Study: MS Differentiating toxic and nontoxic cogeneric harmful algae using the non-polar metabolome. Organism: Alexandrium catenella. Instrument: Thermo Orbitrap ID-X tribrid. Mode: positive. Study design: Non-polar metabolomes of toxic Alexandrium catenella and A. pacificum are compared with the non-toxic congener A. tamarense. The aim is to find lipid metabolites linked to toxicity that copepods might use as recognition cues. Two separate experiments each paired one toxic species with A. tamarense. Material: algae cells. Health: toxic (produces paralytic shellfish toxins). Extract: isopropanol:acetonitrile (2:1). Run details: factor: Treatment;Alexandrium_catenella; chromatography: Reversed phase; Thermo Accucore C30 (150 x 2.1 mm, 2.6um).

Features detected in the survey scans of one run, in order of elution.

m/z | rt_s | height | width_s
576.466 | 218 | 2.6e6 | 3
1169.779 | 218 | 4.5e5 | 2
1256.897 | 219 | 1.9e6 | 4
1495.084 | 219 | 1.6e6 | 3
553.390 | 219 | 9.8e5 | 3
632.528 | 219 | 9.3e5 | 4
939.512 | 219 | 6.6e5 | 3
774.549 | 219 | 2.3e6 | 4
966.682 | 219 | 1.6e6 | 4
698.499 | 219 | 1.5e6 | 4
618.513 | 219 | 1.3e6 | 4
748.549 | 219 | 1.1e6 | 3
620.525 | 219 | 5.6e5 | 3
886.571 | 219 | 4.8e5 | 4
429.373 | 219 | 4.6e5 | 4
726.531 | 220 | 8.9e5 | 4
768.578 | 220 | 8.4e5 | 4
680.525 | 220 | 7.7e5 | 4
652.494 | 220 | 4.1e6 | 4
786.624 | 220 | 2.5e6 | 4
657.449 | 220 | 9.6e5 | 4
1232.736 | 220 | 8.9e5 | 6
740.604 | 221 | 1.3e6 | 4
892.593 | 221 | 4.2e5 | 4
726.588 | 221 | 9.0e5 | 4
411.431 | 221 | 4.9e5 | 4
1066.813 | 222 | 9.9e5 | 4
956.631 | 222 | 7.7e5 | 4
413.266 | 222 | 4.9e5 | 10
692.567 | 222 | 4.6e5 | 4
681.449 | 223 | 3.3e6 | 4
405.213 | 223 | 6.4e5 | 10
703.505 | 223 | 5.7e5 | 6
416.373 | 223 | 5.1e5 | 14
704.525 | 223 | 3.7e6 | 4
810.540 | 223 | 8.9e5 | 4
478.389 | 223 | 8.0e5 | 7
821.588 | 223 | 5.9e5 | 5
937.696 | 223 | 4.4e5 | 8
1144.699 | 224 | 1.7e6 | 5
